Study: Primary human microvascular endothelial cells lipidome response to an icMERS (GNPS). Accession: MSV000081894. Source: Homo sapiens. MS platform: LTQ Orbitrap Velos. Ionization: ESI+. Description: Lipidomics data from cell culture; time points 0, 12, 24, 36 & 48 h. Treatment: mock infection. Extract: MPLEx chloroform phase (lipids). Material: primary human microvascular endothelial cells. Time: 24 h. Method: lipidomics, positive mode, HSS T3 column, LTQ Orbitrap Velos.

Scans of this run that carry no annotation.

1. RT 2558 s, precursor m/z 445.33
83.102:12 99.081:14 132.106:94 139.102:100 141.039:53 149.152:17 189.178:13 277.177:12 287.104:40 289.260:60 305.206:14 307.260:78 319.272:7 333.272:22 389.287:73 427.414:94 428.454:11 429.142:22

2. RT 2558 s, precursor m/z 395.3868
95.085:31 97.100:44 107.085:19 109.101:100 111.116:39 121.101:18 123.116:53 125.096:30 125.132:16 135.116:12 137.132:25 149.132:47 151.148:37 163.148:12 167.142:10 191.179:17 377.377:12 395.384:42

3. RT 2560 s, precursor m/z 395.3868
95.112:8 97.133:13 109.108:11 111.099:9 123.134:12 125.154:9 137.160:7 149.122:15 167.078:8 191.157:22 233.218:6 337.383:10 339.250:9 354.391:12 359.419:49 377.402:100 378.436:18 395.382:37

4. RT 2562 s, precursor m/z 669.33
269.011:7 295.260:76 314.392:40 340.086:34 557.294:7 568.386:9 581.430:8 609.727:7 611.656:11 613.387:28 622.985:8 623.852:22 624.578:53 630.759:18 632.776:8 633.815:8 651.622:90 652.476:100

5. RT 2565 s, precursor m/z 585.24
291.300:6 339.262:6 340.200:22 422.441:4 443.490:5 455.371:6 472.505:6 473.404:4 483.363:6 529.234:47 539.709:8 541.363:5 549.378:11 550.369:7 566.581:26 567.474:91 568.291:100

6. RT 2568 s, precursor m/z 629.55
271.229:7 314.391:47 315.366:73 316.345:20 341.361:100 342.347:16 343.329:11 345.383:9 517.435:15 611.542:9 612.517:7

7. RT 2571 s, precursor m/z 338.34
198.250:7 212.185:6 240.250:12 254.272:10 268.319:15 282.264:9 303.322:45 320.396:12 321.337:100

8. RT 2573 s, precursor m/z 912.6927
227.181:70 255.211:100 283.126:8 652.601:17 895.775:8

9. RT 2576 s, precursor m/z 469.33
171.166:10 217.139:8 329.195:100 330.283:12 368.325:8 369.378:7 385.345:7 395.306:8 409.472:7 413.287:14 422.497:14 423.506:11 427.308:7 450.443:23 451.430:78 452.417:66 460.780:7

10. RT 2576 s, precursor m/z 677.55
184.073:100 185.076:29 186.077:13

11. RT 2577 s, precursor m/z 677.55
184.067:100 185.075:35 186.032:14 621.562:5 659.574:23

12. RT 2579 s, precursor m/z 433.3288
85.102:42 99.093:19 127.086:61 141.081:74 148.991:45 195.150:4 275.075:100 289.092:85 293.117:32 307.176:28 415.384:19

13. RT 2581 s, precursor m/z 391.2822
113.089:30 149.012:98 167.037:24 261.040:17 279.163:100 335.275:6 373.347:25

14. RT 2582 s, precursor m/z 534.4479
252.176:4 266.170:5 268.240:5 364.393:6 404.197:6 420.430:8 434.497:5 474.454:12 476.469:14 478.332:10 479.331:7 488.548:4 489.505:9 490.363:5 498.522:10 499.318:8 516.467:100 517.415:25

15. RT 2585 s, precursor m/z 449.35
85.120:16 99.129:5 109.059:7 123.136:11 141.183:26 142.087:21 151.176:7 289.226:9 290.189:16 291.245:18 307.133:11 308.214:29 309.207:39 391.447:10 393.304:8 413.503:11 431.412:100 432.338:6

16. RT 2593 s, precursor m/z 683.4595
314.341:7 353.261:5 370.350:52 607.448:4 609.557:9 622.556:4 625.630:7 627.393:15 648.566:6 665.684:30 666.329:100

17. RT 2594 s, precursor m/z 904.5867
282.964:33 446.462:24 607.404:80 623.387:48 645.473:65 719.535:26 768.709:26 785.357:26 817.458:79 818.640:40 846.852:40 860.886:29 868.780:30 869.628:25 886.073:38 887.048:87 887.779:100 895.790:28

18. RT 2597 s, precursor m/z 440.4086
283.263:12 300.278:18 340.343:100 384.343:10 422.405:6 423.403:12

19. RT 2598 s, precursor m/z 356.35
326.366:16 338.393:27 339.360:100

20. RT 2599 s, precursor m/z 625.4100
251.066:10 339.278:29 341.137:7 411.253:8 503.460:9 515.353:26 517.371:32 533.331:40 568.410:5 569.330:22 607.413:100 608.347:7

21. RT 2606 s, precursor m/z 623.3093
267.192:17 321.994:13 511.226:10 567.331:100 604.700:5 606.190:49

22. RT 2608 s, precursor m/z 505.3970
151.121:7 237.288:9 319.342:5 363.318:6 375.362:7 377.465:6 407.216:7 417.468:8 445.422:10 448.796:9 449.487:13 459.490:13 460.421:7 461.807:8 469.492:14 486.801:5 487.568:100 499.178:7

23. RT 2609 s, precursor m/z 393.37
95.085:31 97.101:23 109.101:45 111.116:25 123.116:50 137.132:60 141.091:15 151.148:31 155.106:14 165.127:16 165.163:24 179.143:14 179.179:20 183.137:58 357.350:17 375.361:49 376.258:14 393.371:100

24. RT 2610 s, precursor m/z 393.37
137.132:6 165.134:8 183.194:6 207.243:6 239.300:9 249.286:8 253.257:10 267.225:11 281.241:12 291.307:8 295.269:10 309.284:16 323.298:11 337.318:8 347.387:8 357.415:12 375.390:100 376.285:18

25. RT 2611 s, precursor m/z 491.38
431.398:6 433.428:9 435.389:5 445.419:5 455.490:7 463.434:5 473.437:100 474.411:7

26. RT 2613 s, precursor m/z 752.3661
184.063:100 364.340:11 389.398:5 392.300:8 498.373:7 611.708:15 665.392:9 691.667:5 693.591:4 734.677:19 735.787:11

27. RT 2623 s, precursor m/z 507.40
451.360:5 461.409:5 471.452:11 489.488:100 490.360:4

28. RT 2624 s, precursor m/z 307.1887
57.032:5 85.090:33 148.995:100 166.967:59 249.193:5 251.098:12 289.122:35

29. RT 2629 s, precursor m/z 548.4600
210.215:4 348.267:5 437.247:6 492.437:5 493.272:100 503.411:7 512.681:6 513.396:10 530.485:69 531.397:48

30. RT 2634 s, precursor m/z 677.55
124.999:4 184.073:100 185.076:29 186.077:13

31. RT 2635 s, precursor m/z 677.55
184.057:100 185.026:26 186.045:12 555.437:6 621.426:4 659.562:15

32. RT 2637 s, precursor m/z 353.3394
95.085:26 97.101:27 107.085:7 109.101:28 111.080:6 111.116:19 121.101:9 123.116:16 125.095:5 125.132:5 135.116:10 137.132:12 149.132:14 151.147:9 285.278:10 297.146:11 317.320:15 335.329:100

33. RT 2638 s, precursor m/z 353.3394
97.125:6 111.146:7 123.152:6 285.323:24 295.270:6 297.220:11 311.357:9 317.354:38 335.348:100

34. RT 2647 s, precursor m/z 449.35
99.076:35 100.105:19 109.126:7 141.120:100 142.122:81 143.097:20 151.199:9 165.204:7 289.117:40 290.184:71 291.144:82 307.176:17 308.207:55 309.202:73 391.378:12 393.110:8 413.398:9 431.436:86

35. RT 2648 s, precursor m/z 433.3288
85.100:40 99.137:20 127.119:64 141.120:68 149.013:29 195.126:9 275.113:100 289.178:92 293.125:21 307.209:21 415.446:15

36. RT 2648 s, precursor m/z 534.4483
324.370:5 404.411:4 412.386:5 434.520:4 447.410:8 473.821:7 474.498:11 476.583:11 478.281:16 479.417:7 489.432:8 498.540:5 499.378:14 502.457:6 504.517:5 516.498:100 517.424:36 518.401:6

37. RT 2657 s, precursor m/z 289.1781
106.094:32 135.133:16 149.111:24 163.202:44 168.149:7 169.096:6 177.115:15 179.211:15 189.154:15 193.164:6 229.228:12 231.239:9 247.212:14 253.238:8 261.301:8 271.234:100 272.259:26 273.225:11

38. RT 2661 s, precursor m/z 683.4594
184.062:85 313.283:13 399.358:15 429.261:18 500.578:25 553.465:15 571.593:15 609.601:13 620.567:22 623.746:15 624.671:100 625.796:17 627.446:50 636.820:14 647.510:18 651.576:16 665.597:93 666.430:75

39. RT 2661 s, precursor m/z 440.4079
283.262:10 300.288:14 340.319:57 384.345:3 440.408:100

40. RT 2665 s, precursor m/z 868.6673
227.185:73 255.232:100 850.711:10 851.704:6

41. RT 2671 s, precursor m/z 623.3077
343.071:10 399.134:50 455.196:100 511.259:50

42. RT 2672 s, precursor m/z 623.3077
511.275:11 567.330:100 606.135:10

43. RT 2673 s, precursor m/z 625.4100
251.049:9 339.278:15 341.152:7 411.329:7 503.356:7 515.313:27 517.357:32 533.310:44 568.373:5 569.310:27 607.390:100

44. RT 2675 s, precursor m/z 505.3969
147.139:5 193.112:5 295.201:6 321.192:16 375.356:5 381.677:7 429.523:5 431.789:9 433.281:5 446.689:7 447.447:12 449.427:17 460.527:7 463.454:5 469.662:14 478.345:5 487.559:100 488.595:16

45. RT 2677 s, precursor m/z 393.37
95.085:31 97.101:24 109.101:52 111.116:24 123.116:56 137.132:63 151.147:29 165.127:19 165.163:25 179.142:17 179.179:21 183.137:66 197.153:17 207.173:20 221.189:16 249.220:16 375.360:57 393.371:100

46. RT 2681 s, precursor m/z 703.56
184.014:100 185.035:32 186.057:16 685.570:19

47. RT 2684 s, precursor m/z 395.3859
95.085:42 97.101:40 107.085:23 109.101:100 111.080:9 111.116:37 115.075:9 121.101:24 123.116:52 125.096:22 125.132:12 135.116:17 137.132:23 149.132:46 151.148:30 177.163:10 191.178:13 395.383:17

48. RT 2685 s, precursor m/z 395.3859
95.114:7 97.094:12 109.132:16 111.112:11 123.122:14 125.131:12 137.172:6 149.149:20 153.159:7 163.163:6 167.148:12 177.222:7 191.198:23 233.219:8 339.367:6 359.404:52 377.414:100 378.365:12

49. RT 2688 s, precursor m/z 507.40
447.550:4 448.467:4 451.361:5 461.519:9 471.575:11 489.475:100 490.500:10

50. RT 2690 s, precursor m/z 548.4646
437.223:7 488.389:5 490.477:4 493.273:100 512.720:5 513.505:18 530.438:63 531.434:38

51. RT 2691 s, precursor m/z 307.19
99.117:10 141.165:21 149.052:100 167.051:34 251.101:7 289.240:26

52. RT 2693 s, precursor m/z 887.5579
283.037:11 309.340:5 341.353:5 343.221:6 605.550:4 627.536:100 702.673:8 869.830:11

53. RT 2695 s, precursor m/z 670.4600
296.252:8 308.269:5 413.367:9 519.327:11 533.462:14 607.433:7 625.405:100 635.600:4 652.606:19 653.482:32

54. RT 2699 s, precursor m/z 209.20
100.111:12 139.122:4 149.023:3 153.138:2 166.159:1 182.190:7 209.200:100

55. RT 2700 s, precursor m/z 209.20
139.104:7 149.036:100 167.094:50 191.067:79

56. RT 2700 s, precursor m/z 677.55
184.073:100 185.076:29 186.077:13

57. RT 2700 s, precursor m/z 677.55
184.065:100 185.042:21 186.102:8 555.496:4 659.659:13

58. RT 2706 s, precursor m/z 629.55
271.206:7 341.294:100 342.324:20 343.301:10 345.252:9 517.499:4 611.539:12 612.520:7

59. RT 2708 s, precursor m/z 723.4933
146.981:12 184.073:24 540.472:100 664.464:40

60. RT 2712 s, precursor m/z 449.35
85.085:32 86.098:16 99.113:32 109.100:4 141.102:95 142.124:69 143.132:17 149.044:6 151.125:5 289.165:40 290.179:100 291.128:93 307.188:8 308.200:27 309.201:35 391.324:10 431.409:42

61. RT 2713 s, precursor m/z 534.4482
125.106:5 268.322:7 300.350:6 307.303:6 420.463:5 423.291:5 447.423:11 474.550:6 475.525:6 476.489:5 478.444:8 479.331:16 488.670:6 498.584:9 499.513:6 506.531:8 516.529:100 517.522:30

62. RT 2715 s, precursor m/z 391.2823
113.098:27 149.008:99 166.996:20 261.139:13 279.110:100 335.262:5 373.355:19

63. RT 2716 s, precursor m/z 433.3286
99.139:17 127.140:65 141.140:69 149.010:30 275.097:100 289.155:90 293.158:21 307.188:22 415.411:28

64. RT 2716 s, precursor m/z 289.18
91.048:24 91.861:26 100.929:24 106.086:100 107.089:32 120.929:26 121.102:27 145.177:25 155.037:22 204.929:26 289.177:88

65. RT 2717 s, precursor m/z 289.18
89.021:17 107.122:19 135.129:31 149.124:22 186.069:10 191.181:50 193.188:30 205.221:37 217.095:14 218.941:10 229.215:26 233.255:83 241.957:10 243.050:15 247.305:12 271.250:100 272.295:22 273.139:13

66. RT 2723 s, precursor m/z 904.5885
284.352:31 357.287:11 402.337:12 472.395:12 565.352:18 592.655:11 607.652:10 645.083:19 645.924:11 676.683:11 690.441:12 803.695:12 813.696:10 846.670:17 848.715:11 869.837:13 886.657:100 887.800:77

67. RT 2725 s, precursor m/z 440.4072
283.262:19 300.288:21 340.319:88 384.345:4 440.408:100

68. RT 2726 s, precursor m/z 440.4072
283.296:13 300.274:18 340.341:100 384.332:9 422.408:7 423.383:5

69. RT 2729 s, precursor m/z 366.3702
95.085:12 97.100:19 100.075:9 109.101:11 111.116:12 114.091:10 121.101:8 123.116:8 125.096:6 128.106:9 135.116:11 142.122:6 149.132:11 163.147:7 177.163:5 331.335:24 349.345:21 366.373:100

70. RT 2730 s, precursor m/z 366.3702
212.212:6 226.139:6 240.190:7 254.313:7 268.310:6 282.316:6 296.369:7 331.346:47 348.417:6 349.376:100

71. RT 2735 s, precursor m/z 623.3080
267.276:56 322.034:34 511.331:6 563.605:5 567.338:41 577.580:5 604.505:12 605.726:51 606.429:100 615.062:6

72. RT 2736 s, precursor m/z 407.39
151.145:8 169.193:8 183.138:8 197.157:11 211.157:11 225.203:16 239.245:16 253.244:15 267.266:21 281.273:16 295.270:19 309.308:14 323.359:21 333.339:7 337.295:12 351.322:13 371.393:9 389.433:100

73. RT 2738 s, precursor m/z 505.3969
165.154:4 169.172:5 235.152:4 239.150:4 351.390:5 407.360:7 421.405:7 447.527:5 449.313:5 463.296:6 469.541:10 487.514:100 488.550:8 499.819:8

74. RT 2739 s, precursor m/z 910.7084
283.082:36 284.232:4 628.764:7 629.690:8 649.624:16 650.649:100 651.608:66 669.726:5 893.843:8
